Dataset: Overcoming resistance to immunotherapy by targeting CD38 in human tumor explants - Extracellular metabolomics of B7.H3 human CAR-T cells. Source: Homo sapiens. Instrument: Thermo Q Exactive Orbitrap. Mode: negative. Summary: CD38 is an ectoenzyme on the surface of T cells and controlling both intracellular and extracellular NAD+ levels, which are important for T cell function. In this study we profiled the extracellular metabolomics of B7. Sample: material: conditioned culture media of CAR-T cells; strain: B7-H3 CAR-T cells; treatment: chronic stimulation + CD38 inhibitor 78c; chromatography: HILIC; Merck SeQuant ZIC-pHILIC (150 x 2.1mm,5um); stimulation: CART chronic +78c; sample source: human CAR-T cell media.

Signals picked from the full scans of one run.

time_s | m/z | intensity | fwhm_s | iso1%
441 | 122.967 | 6.2e5 | 7 | -
441 | 80.012 | 5.6e5 | 6 | -
441 | 137.035 | 5.6e5 | 12 | -
441 | 156.077 | 5.6e5 | 15 | -
441 | 100.040 | 5.0e5 | 24 | -
441 | 112.051 | 5.0e5 | 23 | -
441 | 169.098 | 4.9e5 | 8 | -
441 | 177.999 | 4.8e5 | 6 | -
441 | 153.030 | 4.7e5 | 10 | -
441 | 88.040 | 4.6e5 | 53 | -
441 | 163.062 | 4.4e5 | 8 | -
441 | 139.975 | 4.0e5 | 6 | -
441 | 294.178 | 3.9e5 | 48 | -
441 | 212.004 | 3.8e5 | 8 | -
441 | 130.041 | 3.6e5 | 6 | -
441 | 192.066 | 3.5e5 | 13 | -
441 | 116.959 | 3.4e5 | 7 | -
441 | 239.139 | 3.4e5 | 36 | -
441 | 283.263 | 3.3e5 | 14 | -
441 | 130.998 | 3.0e5 | 13 | -
441 | 391.088 | 3.0e5 | 28 | -
441 | 142.050 | 3.0e5 | 24 | -
441 | 219.077 | 2.9e5 | 13 | -
441 | 160.062 | 2.8e5 | 5 | -
441 | 256.236 | 2.7e5 | 35 | -
441 | 144.975 | 2.7e5 | 10 | -
441 | 284.040 | 2.6e5 | 17 | -
441 | 146.082 | 2.6e5 | 13 | -
441 | 236.105 | 2.4e5 | 40 | -
442 | 181.025 | 2.2e6 | 13 | 9
442 | 203.082 | 8.3e5 | 7 | -
442 | 227.067 | 7.8e5 | 15 | -
442 | 274.056 | 6.4e5 | 25 | -
442 | 203.056 | 4.3e5 | 15 | -
442 | 145.051 | 3.5e5 | 12 | -
442 | 275.088 | 2.9e5 | 40 | -
442 | 343.053 | 2.7e5 | 9 | -
444 | 307.112 | 2.5e6 | 7 | -
444 | 232.924 | 2.4e6 | 7 | -
444 | 166.054 | 2.1e6 | 76 | 7
444 | 91.040 | 1.7e6 | 75 | -
444 | 154.947 | 1.6e6 | 6 | -
444 | 135.056 | 1.1e6 | 7 | -
444 | 301.041 | 8.7e5 | 7 | -
444 | 318.063 | 4.4e5 | 8 | -
444 | 181.061 | 3.5e5 | 12 | -
444 | 157.051 | 3.3e5 | 23 | -
444 | 141.067 | 2.4e5 | 8 | -
446 | 293.996 | 1.4e6 | 10 | -
446 | 391.032 | 6.5e5 | 9 | -
446 | 115.053 | 4.1e5 | 7 | -
446 | 251.003 | 3.7e5 | 14 | -
446 | 213.051 | 2.8e5 | 22 | -
446 | 114.023 | 2.5e5 | 15 | -
447 | 228.051 | 1.2e6 | 14 | 11
448 | 371.974 | 9.1e5 | 10 | -
448 | 361.077 | 4.5e5 | 60 | -
448 | 390.981 | 3.9e5 | 16 | -
448 | 182.045 | 3.9e5 | 21 | -
448 | 123.902 | 3.5e5 | 51 | -
449 | 351.073 | 1.3e6 | 14 | 11
449 | 153.067 | 1.2e6 | 16 | -
449 | 461.073 | 8.3e5 | 15 | -
449 | 389.072 | 3.8e5 | 20 | -
449 | 163.112 | 3.4e5 | 70 | -
451 | 303.035 | 9.9e5 | 39 | -
451 | 287.040 | 8.6e5 | 15 | -
451 | 359.061 | 6.6e5 | 18 | -
451 | 187.108 | 5.4e5 | 13 | -
451 | 340.052 | 4.0e5 | 21 | -
451 | 350.077 | 3.7e5 | 10 | -
451 | 201.003 | 3.5e5 | 15 | -
451 | 487.001 | 2.6e5 | 12 | -
451 | 211.072 | 2.5e5 | 20 | -
452 | 183.077 | 8.1e5 | 15 | -
452 | 465.105 | 3.5e5 | 8 | -
453 | 275.040 | 2.5e6 | 25 | 14
453 | 311.040 | 4.1e5 | 31 | -
453 | 415.116 | 2.8e5 | 12 | -
454 | 265.056 | 1.5e6 | 14 | 10
454 | 287.051 | 7.4e5 | 20 | 34
454 | 117.036 | 7.2e5 | 41 | -
454 | 311.115 | 6.8e5 | 8 | -
454 | 453.088 | 5.9e5 | 18 | -
454 | 333.012 | 5.6e5 | 10 | -
454 | 469.082 | 4.3e5 | 20 | -
454 | 464.117 | 2.9e5 | 10 | -
454 | 269.040 | 2.7e5 | 13 | -
455 | 249.061 | 1.9e6 | 41 | 10
455 | 141.019 | 1.2e6 | 18 | -
455 | 420.119 | 1.0e6 | 9 | -
455 | 364.038 | 9.9e5 | 14 | -
455 | 399.096 | 9.4e5 | 12 | 21
455 | 260.053 | 8.6e5 | 14 | -
455 | 595.097 | 7.9e5 | 14 | 23
455 | 153.019 | 7.4e5 | 17 | -
455 | 393.149 | 7.0e5 | 9 | -
455 | 255.034 | 6.9e5 | 12 | -
455 | 185.056 | 6.4e5 | 14 | -
455 | 218.022 | 5.3e5 | 15 | -
455 | 530.118 | 4.8e5 | 12 | -
455 | 405.103 | 4.7e5 | 13 | -
455 | 183.040 | 3.7e5 | 26 | -
455 | 332.134 | 3.5e5 | 9 | -
455 | 279.098 | 2.9e5 | 17 | -
455 | 176.020 | 2.8e5 | 30 | -
455 | 132.030 | 2.6e5 | 18 | -
456 | 259.045 | 2.0e6 | 21 | -
456 | 277.056 | 1.9e6 | 17 | 14
456 | 531.115 | 1.8e6 | 13 | 24
456 | 216.087 | 6.0e5 | 31 | -
456 | 352.088 | 5.5e5 | 28 | -
456 | 361.140 | 4.9e5 | 9 | -
456 | 349.077 | 4.6e5 | 18 | -
456 | 586.178 | 4.5e5 | 9 | 34
456 | 242.040 | 3.8e5 | 17 | -
456 | 183.029 | 3.7e5 | 22 | -
456 | 339.110 | 3.6e5 | 12 | -
456 | 159.029 | 3.4e5 | 16 | -
456 | 140.035 | 3.4e5 | 35 | -
456 | 258.061 | 3.1e5 | 23 | -
456 | 379.122 | 2.7e5 | 22 | -
456 | 440.118 | 2.6e5 | 7 | -
456 | 120.066 | 2.6e5 | 14 | -
456 | 320.044 | 2.6e5 | 28 | -
457 | 163.040 | 1.7e6 | 13 | 13
457 | 354.031 | 1.6e6 | 10 | -
457 | 252.087 | 1.2e6 | 15 | 24
457 | 495.137 | 9.8e5 | 20 | 24
457 | 119.050 | 7.9e5 | 13 | -
457 | 442.015 | 7.7e5 | 15 | -
457 | 189.090 | 6.9e5 | 12 | -
457 | 169.014 | 5.9e5 | 18 | -
457 | 257.030 | 5.4e5 | 26 | -
457 | 181.063 | 5.0e5 | 12 | -
457 | 391.154 | 4.8e5 | 10 | -
457 | 152.035 | 4.8e5 | 14 | -
457 | 189.076 | 4.4e5 | 18 | -
457 | 258.920 | 4.1e5 | 30 | -
457 | 216.022 | 3.2e5 | 12 | -
457 | 301.067 | 3.0e5 | 28 | -
457 | 155.035 | 3.0e5 | 24 | -
457 | 162.056 | 2.5e5 | 25 | -
459 | 168.077 | 1.8e6 | 13 | 11
459 | 264.076 | 1.3e6 | 8 | -
459 | 180.060 | 9.6e5 | 9 | -
459 | 180.056 | 3.6e5 | 15 | -
459 | 212.075 | 3.4e5 | 15 | -
459 | 364.947 | 3.1e5 | 13 | -
460 | 208.992 | 2.2e6 | 10 | -
460 | 286.969 | 2.2e6 | 12 | -
460 | 304.980 | 9.6e5 | 10 | -
460 | 207.996 | 5.7e5 | 12 | -
460 | 285.973 | 5.1e5 | 12 | -
460 | 476.104 | 4.9e5 | 13 | 29
460 | 215.038 | 4.1e5 | 17 | -
460 | 291.071 | 3.9e5 | 20 | -
460 | 139.051 | 3.2e5 | 35 | -
460 | 178.051 | 3.0e5 | 20 | -
460 | 388.000 | 2.5e5 | 13 | -
461 | 374.077 | 1.2e6 | 10 | -
461 | 170.045 | 7.8e5 | 18 | -
461 | 198.954 | 5.2e5 | 32 | -
461 | 206.030 | 3.0e5 | 47 | -
461 | 391.068 | 2.8e5 | 13 | -
461 | 291.083 | 2.7e5 | 35 | -
462 | 233.047 | 1.5e6 | 9 | -
462 | 287.057 | 1.1e6 | 18 | -
462 | 218.035 | 9.9e5 | 10 | -
462 | 232.924 | 8.2e5 | 5 | -
462 | 203.036 | 5.7e5 | 16 | -
462 | 305.032 | 5.0e5 | 16 | -
462 | 249.043 | 3.4e5 | 18 | -
462 | 232.050 | 2.8e5 | 8 | -
463 | 142.014 | 1.2e6 | 33 | -
463 | 278.068 | 7.0e5 | 10 | -
463 | 328.047 | 3.2e5 | 12 | -
463 | 245.114 | 2.6e5 | 21 | -
463 | 283.056 | 2.4e5 | 21 | -
464 | 393.091 | 6.5e5 | 9 | -
464 | 406.062 | 4.8e5 | 15 | 28
464 | 345.082 | 3.0e5 | 20 | -
464 | 212.023 | 2.9e5 | 14 | -
467 | 300.039 | 1.4e6 | 50 | -
467 | 405.079 | 6.4e5 | 9 | -
467 | 460.090 | 4.9e5 | 9 | -
467 | 533.161 | 4.7e5 | 12 | -
467 | 224.002 | 4.0e5 | 10 | -
467 | 196.061 | 2.7e5 | 18 | -
468 | 304.047 | 1.7e6 | 12 | -
468 | 235.045 | 6.9e5 | 24 | -
468 | 364.000 | 6.7e5 | 14 | -
468 | 194.905 | 5.9e5 | 28 | -
468 | 294.009 | 5.7e5 | 14 | -
468 | 371.986 | 4.8e5 | 12 | -
468 | 450.089 | 2.7e5 | 9 | -
468 | 411.125 | 2.4e5 | 10 | -
469 | 382.062 | 9.0e5 | 32 | -
469 | 303.051 | 4.2e5 | 13 | -
469 | 390.048 | 2.9e5 | 12 | -
469 | 122.975 | 2.6e5 | 44 | -
470 | 381.078 | 1.7e6 | 31 | -
470 | 170.996 | 1.3e6 | 13 | -
470 | 402.085 | 4.2e5 | 10 | -
470 | 364.051 | 4.0e5 | 18 | -
471 | 450.114 | 6.7e5 | 13 | -
471 | 387.056 | 4.0e5 | 31 | -
471 | 330.045 | 3.7e5 | 17 | -
471 | 222.098 | 3.0e5 | 9 | -
471 | 438.984 | 2.7e5 | 17 | -
471 | 530.167 | 2.7e5 | 12 | -
472 | 233.030 | 2.0e6 | 17 | 9
472 | 187.024 | 1.9e6 | 17 | 8
472 | 71.014 | 1.3e6 | 7 | -
472 | 213.051 | 1.3e6 | 25 | -
472 | 131.017 | 8.2e5 | 9 | -
472 | 360.010 | 7.5e5 | 28 | -
472 | 227.078 | 6.6e5 | 13 | -
472 | 261.108 | 4.9e5 | 17 | -
472 | 397.042 | 4.5e5 | 12 | -
472 | 153.019 | 3.5e5 | 33 | -
472 | 394.099 | 3.2e5 | 16 | -
474 | 135.045 | 1.2e6 | 46 | -
474 | 476.869 | 3.7e5 | 17 | -
475 | 421.079 | 1.5e6 | 13 | 16
475 | 448.113 | 1.3e6 | 16 | -
475 | 317.051 | 8.6e5 | 21 | -
475 | 573.075 | 6.2e5 | 17 | 22
475 | 397.115 | 5.1e5 | 10 | -
475 | 371.045 | 4.9e5 | 13 | -
475 | 572.077 | 4.7e5 | 15 | -
475 | 478.100 | 4.2e5 | 22 | -
475 | 438.093 | 3.5e5 | 18 | -
475 | 351.141 | 2.9e5 | 8 | -
475 | 480.100 | 2.5e5 | 25 | -
476 | 549.054 | 1.2e6 | 22 | 25
476 | 439.089 | 1.1e6 | 22 | 18
476 | 103.999 | 7.9e5 | 58 | -
476 | 218.030 | 6.7e5 | 39 | -
476 | 465.104 | 6.1e5 | 16 | -
476 | 480.119 | 5.7e5 | 12 | -
476 | 229.035 | 5.1e5 | 22 | -
476 | 423.094 | 5.0e5 | 15 | -
476 | 571.075 | 4.9e5 | 20 | -
476 | 420.082 | 3.9e5 | 15 | -
476 | 349.093 | 3.6e5 | 22 | -
476 | 715.810 | 2.9e5 | 10 | 63
476 | 362.089 | 2.7e5 | 18 | -
477 | 468.103 | 1.9e6 | 20 | -
477 | 337.094 | 1.4e6 | 13 | 16
477 | 481.117 | 7.3e5 | 12 | -
477 | 320.078 | 4.8e5 | 22 | -
477 | 657.151 | 4.0e5 | 10 | -
477 | 135.945 | 3.4e5 | 50 | -
477 | 368.072 | 3.0e5 | 15 | -
477 | 190.044 | 3.0e5 | 10 | -
477 | 327.037 | 3.0e5 | 16 | -
477 | 477.203 | 2.8e5 | 18 | -
478 | 85.029 | 1.3e6 | 20 | -
478 | 349.058 | 9.9e5 | 25 | -
478 | 165.040 | 9.8e5 | 37 | -
478 | 117.036 | 6.4e5 | 8 | -
478 | 217.029 | 5.9e5 | 15 | -
478 | 422.110 | 5.4e5 | 16 | -
478 | 219.175 | 5.1e5 | 82 | -
478 | 111.008 | 4.5e5 | 7 | -
478 | 348.062 | 2.6e5 | 23 | -
478 | 446.084 | 2.5e5 | 9 | -
479 | 367.086 | 1.5e6 | 12 | -
479 | 293.051 | 1.4e6 | 31 | -
479 | 162.040 | 8.3e5 | 38 | -
479 | 463.092 | 6.7e5 | 16 | -
479 | 121.029 | 6.1e5 | 126 | -
479 | 347.078 | 5.5e5 | 22 | -
479 | 288.052 | 4.2e5 | 24 | -
479 | 308.098 | 4.1e5 | 22 | -
479 | 444.085 | 3.8e5 | 20 | -
479 | 305.000 | 3.0e5 | 30 | -
479 | 371.082 | 3.0e5 | 18 | -
479 | 190.026 | 2.9e5 | 16 | -
479 | 392.080 | 2.8e5 | 17 | -
479 | 451.111 | 2.8e5 | 24 | -
479 | 367.142 | 2.5e5 | 14 | -
479 | 212.017 | 2.4e5 | 13 | -
479 | 435.094 | 2.4e5 | 20 | -
480 | 282.033 | 1.9e6 | 21 | -
480 | 215.032 | 1.8e6 | 14 | -
480 | 131.035 | 1.6e6 | 18 | -
480 | 231.061 | 1.0e6 | 36 | -
480 | 364.069 | 9.8e5 | 21 | 35
480 | 307.083 | 7.1e5 | 23 | -
480 | 553.159 | 5.5e5 | 15 | -
480 | 404.063 | 4.7e5 | 30 | -
480 | 471.104 | 4.4e5 | 15 | -
480 | 336.098 | 3.8e5 | 14 | -
480 | 284.031 | 3.5e5 | 14 | -
480 | 377.072 | 3.5e5 | 20 | -
480 | 290.051 | 3.5e5 | 21 | -
480 | 403.116 | 3.1e5 | 21 | -
480 | 253.092 | 3.0e5 | 14 | -
480 | 126.997 | 2.9e5 | 15 | -
480 | 359.119 | 2.7e5 | 10 | -
480 | 437.109 | 2.5e5 | 20 | -
482 | 277.073 | 2.6e6 | 14 | 11
482 | 129.019 | 2.4e6 | 15 | 8
482 | 348.073 | 2.2e6 | 18 | -
482 | 394.079 | 1.8e6 | 18 | -
482 | 378.072 | 1.6e6 | 22 | -
482 | 397.079 | 1.6e6 | 18 | -
482 | 278.980 | 1.5e6 | 7 | -
482 | 149.045 | 1.1e6 | 16 | -
482 | 153.016 | 1.1e6 | 15 | -
482 | 580.129 | 8.0e5 | 15 | -
482 | 481.099 | 7.7e5 | 20 | -
482 | 187.041 | 7.0e5 | 17 | -
482 | 289.960 | 6.3e5 | 5 | -
482 | 411.094 | 6.2e5 | 17 | -
482 | 115.020 | 6.2e5 | 14 | -
482 | 83.014 | 5.9e5 | 20 | -
482 | 406.079 | 5.8e5 | 24 | -
482 | 276.077 | 5.6e5 | 14 | -
482 | 91.022 | 5.0e5 | 77 | -
482 | 116.928 | 5.0e5 | 9 | -
482 | 91.778 | 4.9e5 | 13 | -
482 | 365.089 | 4.8e5 | 12 | -
482 | 510.129 | 4.8e5 | 12 | -
482 | 757.203 | 4.2e5 | 6 | -
482 | 204.055 | 4.1e5 | 14 | -
482 | 148.991 | 3.7e5 | 15 | -
482 | 393.102 | 3.7e5 | 16 | -
482 | 396.082 | 3.5e5 | 23 | -
482 | 566.134 | 3.1e5 | 16 | -
482 | 425.110 | 3.0e5 | 18 | -
482 | 453.105 | 3.0e5 | 16 | -
482 | 491.084 | 2.9e5 | 25 | -
482 | 352.093 | 2.8e5 | 9 | -
482 | 391.068 | 2.8e5 | 14 | -
482 | 173.957 | 2.7e5 | 21 | -
483 | 377.088 | 2.4e6 | 22 | -
483 | 151.996 | 1.5e6 | 32 | -
483 | 76.970 | 1.5e6 | 82 | -
483 | 445.082 | 1.4e6 | 20 | -
483 | 470.082 | 1.1e6 | 17 | -
483 | 547.167 | 1.0e6 | 13 | 30
483 | 396.095 | 5.7e5 | 25 | -
483 | 234.061 | 5.6e5 | 39 | -
483 | 127.999 | 5.6e5 | 44 | -
483 | 284.038 | 5.0e5 | 15 | -
483 | 269.087 | 4.7e5 | 12 | -
483 | 334.094 | 3.7e5 | 20 | -
483 | 273.024 | 3.4e5 | 25 | -
483 | 283.068 | 3.1e5 | 25 | -
483 | 171.000 | 3.1e5 | 13 | -
483 | 306.099 | 2.9e5 | 21 | -
483 | 409.078 | 2.9e5 | 22 | -
483 | 209.030 | 2.7e5 | 43 | -
483 | 232.046 | 2.5e5 | 31 | -
483 | 412.055 | 2.5e5 | 20 | -
483 | 309.062 | 2.4e5 | 12 | -
483 | 743.205 | 2.4e5 | 9 | -
484 | 323.062 | 2.5e6 | 24 | -
484 | 359.042 | 1.9e6 | 12 | 11
484 | 125.024 | 1.6e6 | 23 | -
484 | 616.086 | 9.2e5 | 29 | -
484 | 277.085 | 6.0e5 | 12 | -
484 | 88.004 | 5.6e5 | 29 | -
484 | 97.029 | 4.6e5 | 23 | -
484 | 447.094 | 3.9e5 | 18 | -
484 | 200.103 | 3.9e5 | 33 | -
484 | 242.051 | 3.9e5 | 16 | -
484 | 353.155 | 3.1e5 | 9 | -
484 | 496.054 | 2.8e5 | 18 | -
484 | 72.993 | 2.7e5 | 29 | -
484 | 829.112 | 2.7e5 | 28 | -
484 | 99.045 | 2.5e5 | 21 | -
484 | 365.053 | 2.5e5 | 18 | -
484 | 658.132 | 2.4e5 | 16 | -
485 | 352.105 | 2.6e6 | 10 | 15
485 | 471.078 | 2.1e6 | 17 | 19
485 | 272.088 | 1.8e6 | 25 | 14
485 | 367.068 | 1.7e6 | 20 | -
485 | 262.056 | 1.6e6 | 24 | -
485 | 492.103 | 1.6e6 | 18 | -
485 | 450.104 | 1.2e6 | 20 | -
485 | 511.127 | 8.2e5 | 9 | -
485 | 393.082 | 7.3e5 | 17 | -
485 | 395.099 | 7.2e5 | 20 | -
485 | 351.056 | 6.6e5 | 10 | -
485 | 350.089 | 6.2e5 | 20 | -
485 | 434.110 | 6.1e5 | 17 | -
485 | 366.072 | 5.5e5 | 18 | -
485 | 164.056 | 5.0e5 | 10 | -
485 | 375.090 | 3.4e5 | 15 | -
485 | 121.040 | 3.4e5 | 14 | -
485 | 659.129 | 3.0e5 | 16 | -
485 | 395.083 | 3.0e5 | 22 | -
485 | 321.063 | 2.9e5 | 23 | -
485 | 204.051 | 2.5e5 | 29 | -
486 | 153.066 | 1.5e6 | 10 | -
486 | 102.056 | 1.5e6 | 14 | -
